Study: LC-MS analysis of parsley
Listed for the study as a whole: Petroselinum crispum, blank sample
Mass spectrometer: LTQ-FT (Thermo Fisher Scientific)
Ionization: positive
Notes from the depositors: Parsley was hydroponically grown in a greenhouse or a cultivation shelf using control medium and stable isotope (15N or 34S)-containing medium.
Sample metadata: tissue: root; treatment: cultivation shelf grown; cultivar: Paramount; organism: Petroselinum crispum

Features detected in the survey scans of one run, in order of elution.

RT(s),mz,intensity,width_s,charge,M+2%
3868,782.3091,3.2e5,17,1,7
3881,380.1882,3.8e6,16,1,3
3884,1336.6883,2.4e5,12,1,33
3889,501.1446,5.6e5,17,1,3
3889,316.2844,2.6e5,15,1,-
3889,957.5058,1.5e5,15,1,19
3891,974.5320,3.7e5,17,1,15
3913,568.2680,4.4e5,15,1,4
3918,596.2628,3.6e5,17,1,4
3933,566.2525,2.2e5,23,1,4
3935,564.2366,4.4e5,16,1,3
3974,750.3361,8.9e5,15,1,6
3991,566.2525,1.4e5,47,1,4
4001,385.3209,3.5e5,13,1,3
4021,564.3790,2.1e5,12,1,5
4053,634.3138,3.7e6,13,1,4
4053,632.3002,1.4e5,16,1,-
4069,564.2367,4.6e5,17,1,4
4071,621.2948,2.1e5,15,1,4
4082,717.4941,3.2e5,14,1,10
4082,577.2387,2.9e5,15,1,5
4102,627.2213,6.6e5,19,1,6
4137,550.2575,3.3e5,15,1,4
4148,579.2543,2.2e5,18,1,4
4161,622.2782,5.6e5,15,1,5
4173,552.2730,5.9e5,16,1,4
4176,712.3104,2.7e5,18,1,6
4197,634.3139,5.1e6,12,1,3
4199,632.3005,2.0e5,18,1,95
4212,552.2545,1.9e6,7,-,-
4212,475.2261,2.5e5,13,1,-
4213,614.3109,1.6e5,7,-,-
4213,552.8825,1.5e5,20,-,-
4216,550.2709,1.1e6,9,1,4
4217,550.2567,1.0e8,17,1,3
4217,1099.5120,3.5e6,14,1,18
4217,614.2736,2.8e5,5,-,-
4217,964.8254,2.7e5,17,-,-
4217,519.2120,2.6e5,17,1,-
4217,517.7182,2.5e5,17,-,-
4217,552.8469,2.4e5,12,-,-
4217,562.9522,2.4e5,17,-,-
4217,962.2455,2.3e5,18,-,-
4217,516.9745,2.1e5,17,-,-
4217,614.2898,2.1e5,10,-,-
4217,750.2046,2.0e5,17,-,-
4217,1120.6130,2.0e5,14,-,-
4217,562.0730,2.0e5,17,-,-
4217,675.7501,1.9e5,17,-,-
4217,691.0709,1.9e5,17,-,-
4217,967.4190,1.9e5,17,-,-
4217,673.2219,1.9e5,15,-,-
4217,561.1966,1.8e5,17,-,-
4217,843.0974,1.8e5,17,-,-
4217,614.7401,1.7e5,17,-,-
4217,502.5904,1.7e5,9,-,-
4217,1124.1132,1.7e5,17,-,-
4217,1127.6349,1.7e5,14,-,-
4217,959.6798,1.6e5,17,-,-
4217,747.0897,1.6e5,17,-,-
4217,677.0216,1.6e5,17,-,-
4217,518.4640,1.6e5,17,-,-
4217,110.0538,1.6e5,15,-,-
4217,275.1465,1.6e5,14,-,-
4217,748.6439,1.5e5,17,-,-
4217,612.6470,1.4e5,17,-,-
4217,1374.1382,1.4e5,12,2,-
4217,1122.3601,1.4e5,15,-,-
4219,421.2160,3.7e5,17,1,-
4219,475.2267,3.2e5,11,1,-
4219,552.8637,1.9e5,15,-,-
4219,560.3228,1.5e5,17,-,-
4219,318.1888,1.3e5,17,1,-
4220,1100.0149,3.7e5,12,1,8
4220,614.2987,2.7e5,18,-,-
4220,691.0818,2.4e5,15,-,-
4220,552.8720,2.3e5,10,-,-
4220,403.2054,1.5e5,17,-,-
4220,502.6119,1.5e5,10,-,-
4222,614.2849,1.9e5,10,-,-
4224,1111.4764,1.6e5,14,1,-
4225,552.8573,1.5e5,18,-,-
4229,562.2226,1.9e5,17,1,-
4241,648.3314,2.2e5,16,1,4
4272,625.2065,1.3e5,19,1,7
4278,247.0600,1.6e5,20,1,-
4280,389.2426,4.8e6,16,1,2
4281,777.4795,1.3e5,14,1,13
4294,217.0495,2.3e5,27,1,-
4294,596.2629,1.5e5,26,1,-
4297,493.2361,4.4e5,15,1,4
4332,390.2271,1.7e5,17,1,2
4351,811.3086,1.5e5,21,1,10
4353,387.1798,4.2e5,21,1,2
4353,790.3785,3.2e5,17,1,11
4353,404.2064,2.3e5,21,1,3
4389,614.3085,1.5e5,13,-,-
4394,253.0855,6.6e6,26,1,1
4395,552.8874,1.3e5,11,-,-
4397,505.1640,3.7e5,18,1,-
4397,253.0824,2.6e5,24,1,5
4397,614.3201,1.6e5,11,-,-
4400,964.8258,1.4e5,27,-,-
4400,614.3030,1.4e5,6,-,-
4403,655.3002,1.6e5,14,1,-
4403,614.3293,1.3e5,16,-,-
4407,403.2223,2.6e5,17,1,-
4454,364.1935,1.0e6,17,1,4
4456,770.4403,1.7e5,15,1,13
4458,407.2536,3.1e5,19,1,2
4483,939.3221,2.0e5,15,1,16
4494,739.4398,2.4e5,19,1,12
4494,717.4585,2.0e5,17,1,12
4495,359.2323,1.4e6,19,1,2
4510,317.1017,3.3e5,20,1,-
4516,449.2166,2.5e5,22,1,3
4520,698.3463,3.3e5,21,1,8
4524,287.0910,1.1e6,23,1,1
4538,746.2801,3.1e5,19,1,11
4540,535.1958,3.6e5,17,1,5
4540,517.1853,1.9e5,17,1,5
4553,939.3224,1.4e5,16,1,20
4566,679.3889,7.2e5,16,1,6
4566,696.4157,4.4e5,16,1,6
4566,661.3791,2.0e5,16,1,7
4583,417.1901,1.4e6,21,1,2
4583,435.2009,6.5e5,23,1,-
4583,886.4215,4.2e5,19,1,14
4583,399.1801,1.6e5,19,1,-
4584,452.2277,3.1e5,23,1,-
4584,833.3745,2.2e5,15,1,13
4586,939.3230,1.5e5,17,1,19
4593,715.2745,3.5e5,16,1,9
4593,591.2223,1.3e5,16,1,-
4625,962.3803,1.8e5,17,1,17
4625,967.3363,1.7e5,19,1,18
4694,419.2538,3.7e5,24,1,2
4700,627.2215,1.5e6,17,1,6
4703,1104.5096,2.0e5,15,1,23
4703,337.2737,1.9e5,20,1,-
4705,478.2918,3.5e6,18,1,2
4705,955.5801,2.1e5,17,1,14
4706,359.2327,4.2e5,21,1,2
4720,937.3069,1.3e5,16,1,19
4743,403.2222,6.4e5,18,1,2
4781,1056.4669,4.2e5,19,1,18
4786,478.2919,1.4e6,19,1,-
4897,1039.6737,7.2e5,19,1,16
4897,520.3284,3.5e5,25,1,3
4900,520.3385,8.0e6,27,1,2
4946,939.3222,2.1e5,19,1,17
4965,271.0963,2.6e5,25,1,-
4979,373.2481,1.4e6,18,1,2
4990,824.4143,9.3e5,14,1,9
4993,520.3386,3.9e6,24,1,-
4997,1039.6743,1.8e5,17,1,19
5032,454.2921,9.9e5,22,1,1
5045,522.2821,4.1e5,31,1,2
5084,345.2533,6.2e5,21,1,2
5120,685.4676,1.7e6,19,1,8
5122,343.2373,5.4e6,23,1,2
5168,301.1067,8.1e5,23,1,1
5169,233.0443,5.2e5,18,1,1
5178,233.0443,3.9e5,11,-,-
5215,1040.4734,2.4e5,28,1,17
5220,614.3207,2.4e5,8,-,-
5220,552.8902,2.0e5,12,-,-
5223,567.3943,1.3e5,7,-,-
5224,552.8777,1.7e5,11,-,-
5226,244.0605,2.9e5,19,1,-
5226,552.8659,2.9e5,7,-,-
5226,502.6053,1.9e5,19,-,-
5226,394.9085,1.4e5,7,-,-
5227,203.0339,7.6e5,23,1,-
5227,203.0330,4.1e5,23,1,-
5227,789.8064,1.6e5,24,-,-
5227,244.0591,1.5e5,15,-,-
5227,931.6612,1.4e5,21,-,-
5228,271.0964,9.4e5,24,1,-
5228,1022.7244,3.5e5,19,-,-
5228,614.3016,3.2e5,13,-,-
5228,859.5674,3.2e5,20,1,22
5228,552.8720,2.9e5,13,-,-
5228,691.0845,2.8e5,26,-,-
5228,755.4315,2.2e5,13,1,-
5228,1120.6128,2.2e5,24,-,-
5228,502.6124,2.1e5,9,-,-
5228,1124.1134,2.0e5,23,-,-
5228,560.3227,2.0e5,27,-,-
5228,1127.6354,1.9e5,23,-,-
5228,614.7400,1.9e5,28,-,-
5228,394.9132,1.5e5,12,-,-
5228,398.2479,1.5e5,17,1,-
5228,1125.8716,1.5e5,19,-,-
5228,677.0212,1.4e5,28,-,-
5230,526.3680,1.1e6,24,-,-
5230,486.3448,9.0e5,26,-,-
5230,750.5251,3.3e5,23,-,-
5230,712.5094,3.1e5,23,1,16
5230,964.8252,3.0e5,27,-,-
